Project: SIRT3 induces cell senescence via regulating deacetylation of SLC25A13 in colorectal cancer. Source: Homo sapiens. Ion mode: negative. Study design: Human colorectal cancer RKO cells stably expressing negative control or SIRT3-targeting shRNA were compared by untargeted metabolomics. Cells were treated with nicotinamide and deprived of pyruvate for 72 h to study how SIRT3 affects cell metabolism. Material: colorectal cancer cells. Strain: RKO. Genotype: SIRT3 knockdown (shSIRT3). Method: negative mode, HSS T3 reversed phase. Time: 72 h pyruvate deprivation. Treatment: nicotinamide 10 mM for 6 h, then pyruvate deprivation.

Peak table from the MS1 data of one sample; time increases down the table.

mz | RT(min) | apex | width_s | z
790.5557 | 11.54 | 7.2e5 | 49 | 1
466.3282 | 11.54 | 6.0e5 | 23 | 1
715.5083 | 11.54 | 4.9e5 | 51 | -
171.0182 | 11.54 | 4.1e5 | 61 | -
396.1592 | 11.54 | 4.0e5 | 14 | -
598.3427 | 11.54 | 3.2e5 | 4 | -
213.1481 | 11.54 | 3.1e5 | 7 | -
299.2578 | 11.54 | 2.7e5 | 19 | -
309.2058 | 11.54 | 2.0e5 | 24 | -
82.0391 | 11.54 | 1.9e5 | 6 | -
524.2973 | 11.55 | 1.5e6 | 24 | 1
750.5239 | 11.55 | 1.5e6 | 50 | -
832.5983 | 11.55 | 8.2e5 | 53 | -
764.5781 | 11.55 | 6.1e5 | 48 | -
510.2902 | 11.55 | 4.8e5 | 30 | -
487.1529 | 11.55 | 3.1e5 | 6 | -
309.1694 | 11.55 | 3.0e5 | 6 | -
854.5859 | 11.55 | 2.5e5 | 45 | -
313.1633 | 11.55 | 2.5e5 | 29 | -
767.5403 | 11.55 | 2.1e5 | 23 | -
556.3499 | 11.55 | 2.0e5 | 15 | -
788.5405 | 11.57 | 1.3e6 | 49 | -
287.2216 | 11.57 | 9.4e5 | 5 | -
798.5257 | 11.57 | 5.2e5 | 45 | -
630.3690 | 11.57 | 4.2e5 | 5 | -
763.5290 | 11.57 | 4.1e5 | 47 | -
773.5136 | 11.57 | 2.0e5 | 32 | -
448.2452 | 11.58 | 7.0e5 | 6 | 1
851.5598 | 11.58 | 3.9e5 | 47 | -
741.5238 | 11.58 | 3.8e5 | 46 | -
210.0758 | 11.58 | 2.2e5 | 5 | -
749.5133 | 11.60 | 2.1e6 | 49 | -
117.9267 | 11.60 | 1.9e6 | 53 | -
134.8927 | 11.60 | 1.7e6 | 19 | -
572.2901 | 11.60 | 2.9e5 | 26 | -
499.3121 | 11.60 | 2.7e5 | 4 | -
718.5259 | 11.60 | 2.5e5 | 29 | -
568.2654 | 11.60 | 1.9e5 | 23 | -
144.9216 | 11.61 | 2.4e6 | 25 | -
458.2045 | 11.61 | 1.4e6 | 6 | -
437.2386 | 11.61 | 1.2e6 | 6 | -
99.9239 | 11.61 | 9.7e5 | 60 | -
848.5335 | 11.61 | 3.5e5 | 7 | -
527.3076 | 11.61 | 3.3e5 | 4 | -
464.2749 | 11.61 | 2.9e5 | 5 | -
131.0346 | 11.61 | 2.6e5 | 12 | -
459.2597 | 11.63 | 1.5e6 | 6 | 1
594.3752 | 11.63 | 1.4e6 | 19 | 1
410.2197 | 11.63 | 9.9e5 | 5 | 1
458.2756 | 11.63 | 6.8e5 | 6 | -
351.2162 | 11.63 | 6.7e5 | 7 | -
96.8363 | 11.63 | 5.7e5 | 5 | -
492.1788 | 11.63 | 5.4e5 | 5 | -
887.5485 | 11.63 | 4.2e5 | 4 | -
452.2773 | 11.65 | 2.4e6 | 6 | 1
580.2843 | 11.65 | 1.5e6 | 6 | 1
502.2686 | 11.65 | 9.9e5 | 6 | 1
584.2270 | 11.65 | 7.5e5 | 5 | 1
717.5238 | 11.65 | 6.3e5 | 57 | -
789.5442 | 11.65 | 6.1e5 | 39 | -
529.2885 | 11.65 | 4.3e5 | 5 | -
367.1566 | 11.65 | 4.3e5 | 8 | -
979.5967 | 11.65 | 4.1e5 | 4 | -
271.1903 | 11.65 | 4.1e5 | 5 | -
807.5828 | 11.65 | 3.2e5 | 52 | -
770.4951 | 11.65 | 3.1e5 | 42 | -
328.2115 | 11.65 | 3.1e5 | 4 | -
814.5938 | 11.65 | 2.6e5 | 38 | -
462.2603 | 11.65 | 2.0e5 | 9 | -
596.3545 | 11.65 | 1.9e5 | 15 | -
136.8897 | 11.66 | 1.1e6 | 8 | -
571.2865 | 11.66 | 9.8e5 | 84 | -
829.5764 | 11.66 | 8.1e5 | 42 | -
96.8357 | 11.66 | 6.5e5 | 12 | -
481.3112 | 11.66 | 5.8e5 | 6 | -
720.5342 | 11.66 | 5.5e5 | 48 | 1
253.2155 | 11.66 | 4.7e5 | 13 | -
409.3418 | 11.66 | 4.4e5 | 4 | -
135.8929 | 11.66 | 4.2e5 | 6 | -
526.2920 | 11.66 | 3.4e5 | 11 | -
467.2839 | 11.66 | 3.1e5 | 4 | -
86.2824 | 11.66 | 2.0e5 | 48 | -
519.2516 | 11.66 | 1.9e5 | 4 | -
714.5051 | 11.68 | 1.1e6 | 52 | -
779.5595 | 11.68 | 9.4e5 | 51 | -
582.3025 | 11.68 | 9.2e5 | 5 | -
751.5276 | 11.68 | 6.5e5 | 48 | -
722.4942 | 11.68 | 4.7e5 | 30 | -
792.5315 | 11.68 | 3.3e5 | 46 | 1
459.2001 | 11.68 | 3.1e5 | 4 | -
820.5644 | 11.68 | 3.0e5 | 55 | -
525.2797 | 11.68 | 2.6e5 | 16 | -
195.1374 | 11.69 | 9.8e5 | 5 | -
265.1797 | 11.69 | 4.7e5 | 4 | -
273.0910 | 11.76 | 1.1e6 | 5 | -
313.2371 | 11.76 | 1.0e6 | 19 | 1
99.9238 | 11.76 | 7.6e5 | 12 | -
293.1746 | 11.76 | 6.2e5 | 5 | -
592.3592 | 11.76 | 5.1e5 | 11 | 1
480.3079 | 11.78 | 1.8e6 | 16 | -
550.3128 | 11.78 | 4.3e5 | 11 | 1
550.3488 | 11.78 | 3.9e5 | 9 | -
556.3227 | 11.78 | 3.9e5 | 4 | -
269.1746 | 11.78 | 3.6e5 | 5 | -
630.2996 | 11.78 | 3.3e5 | 6 | -
502.2928 | 11.78 | 3.0e5 | 6 | -
853.5753 | 11.78 | 3.0e5 | 17 | -
760.5109 | 11.78 | 2.9e5 | 17 | -
408.2499 | 11.79 | 1.2e6 | 5 | 1
518.2476 | 11.79 | 9.0e5 | 5 | -
550.1856 | 11.79 | 5.9e5 | 5 | -
720.5341 | 11.79 | 4.4e5 | 17 | -
451.2991 | 11.79 | 3.0e5 | 9 | -
558.3188 | 11.79 | 3.0e5 | 5 | -
241.1795 | 11.79 | 2.1e5 | 12 | -
404.1486 | 11.79 | 2.0e5 | 10 | -
234.1486 | 11.79 | 1.9e5 | 4 | -
478.3281 | 11.81 | 1.1e6 | 9 | 1
311.2215 | 11.81 | 1.0e6 | 8 | 1
266.1022 | 11.81 | 9.1e5 | 5 | -
762.5255 | 11.81 | 7.7e5 | 27 | -
215.1637 | 11.81 | 5.6e5 | 5 | -
438.2605 | 11.81 | 5.1e5 | 6 | -
414.3207 | 11.81 | 4.2e5 | 10 | -
243.1952 | 11.81 | 3.6e5 | 6 | -
255.1953 | 11.81 | 3.0e5 | 4 | -
327.2163 | 11.81 | 2.4e5 | 5 | -
773.5785 | 11.81 | 2.0e5 | 7 | -
259.0963 | 11.84 | 1.3e6 | 4 | -
656.3177 | 11.84 | 6.7e5 | 8 | 1
457.1171 | 11.84 | 5.3e5 | 4 | -
337.2370 | 11.84 | 3.6e5 | 9 | -
286.1833 | 11.84 | 3.0e5 | 8 | -
606.2999 | 11.86 | 2.1e6 | 7 | 1
1031.6281 | 11.86 | 1.5e6 | 5 | 1
610.2425 | 11.86 | 1.3e6 | 7 | 1
528.2854 | 11.86 | 1.2e6 | 7 | 1
829.5763 | 11.86 | 7.9e5 | 34 | -
555.3033 | 11.86 | 5.6e5 | 9 | 1
576.2682 | 11.86 | 5.2e5 | 7 | -
855.6557 | 11.86 | 3.9e5 | 33 | -
791.5594 | 11.86 | 2.8e5 | 31 | -
576.3392 | 11.86 | 2.6e5 | 5 | -
554.3086 | 11.86 | 2.5e5 | 4 | -
339.1649 | 11.87 | 7.6e5 | 4 | -
293.1596 | 11.87 | 5.2e5 | 4 | -
582.3390 | 11.87 | 3.4e5 | 6 | -
91.0282 | 11.87 | 2.8e5 | 16 | -
134.5791 | 11.87 | 2.0e5 | 6 | -
577.3235 | 11.87 | 1.9e5 | 8 | -
632.3178 | 11.89 | 9.1e5 | 12 | 1
608.3188 | 11.89 | 6.9e5 | 5 | 1
568.2633 | 11.89 | 6.7e5 | 6 | 1
993.5909 | 11.89 | 5.7e5 | 4 | 1
969.5908 | 11.89 | 3.2e5 | 4 | -
526.3126 | 11.91 | 2.4e6 | 7 | 1
315.2525 | 11.91 | 1.4e6 | 6 | -
412.2798 | 11.91 | 2.2e5 | 5 | -
273.0757 | 11.92 | 2.1e6 | 5 | 1
592.2631 | 11.92 | 4.5e5 | 9 | -
498.3184 | 11.92 | 3.6e5 | 7 | -
722.4927 | 11.92 | 3.6e5 | 17 | -
1017.5917 | 11.92 | 3.6e5 | 7 | 1
225.1481 | 11.92 | 3.1e5 | 5 | -
452.2770 | 11.92 | 3.0e5 | 8 | -
438.2604 | 11.94 | 5.7e5 | 5 | -
496.3026 | 11.94 | 4.6e5 | 14 | 1
624.2008 | 11.94 | 3.4e5 | 9 | -
335.2214 | 11.94 | 3.1e5 | 13 | -
818.5508 | 11.96 | 2.0e5 | 19 | -
552.3648 | 11.99 | 1.0e6 | 17 | 1
508.3391 | 11.99 | 3.3e5 | 6 | -
243.1952 | 12.00 | 7.9e5 | 5 | -
293.2110 | 12.00 | 5.1e5 | 10 | 1
600.2008 | 12.00 | 4.9e5 | 5 | 1
544.2636 | 12.00 | 4.0e5 | 6 | -
504.3070 | 12.00 | 3.5e5 | 6 | -
464.2761 | 12.02 | 1.7e6 | 6 | 1
317.2108 | 12.02 | 5.2e5 | 12 | -
576.2009 | 12.02 | 2.5e5 | 8 | -
269.2110 | 12.03 | 9.9e5 | 12 | 1
285.2059 | 12.03 | 5.4e5 | 9 | -
540.3282 | 12.03 | 2.4e5 | 10 | -
422.2279 | 12.05 | 3.5e5 | 8 | -
100.9317 | 12.07 | 2.1e6 | 13 | -
267.1953 | 12.07 | 3.5e5 | 9 | -
353.1960 | 12.07 | 3.5e5 | 5 | -
447.2974 | 12.07 | 2.2e5 | 5 | -
374.1382 | 12.08 | 3.9e5 | 6 | -
434.2657 | 12.08 | 2.3e5 | 12 | -
580.3594 | 12.08 | 2.3e5 | 15 | -
96.0548 | 12.08 | 2.0e5 | 25 | -
288.8800 | 12.10 | 5.8e5 | 4 | -
286.8830 | 12.10 | 4.4e5 | 4 | -
371.2535 | 12.10 | 2.5e5 | 4 | -
145.0499 | 12.11 | 1.2e6 | 26 | -
876.5714 | 12.11 | 2.8e5 | 30 | -
257.2109 | 12.11 | 2.7e5 | 7 | -
832.5982 | 12.13 | 8.2e5 | 36 | -
390.2382 | 12.13 | 8.0e5 | 4 | -
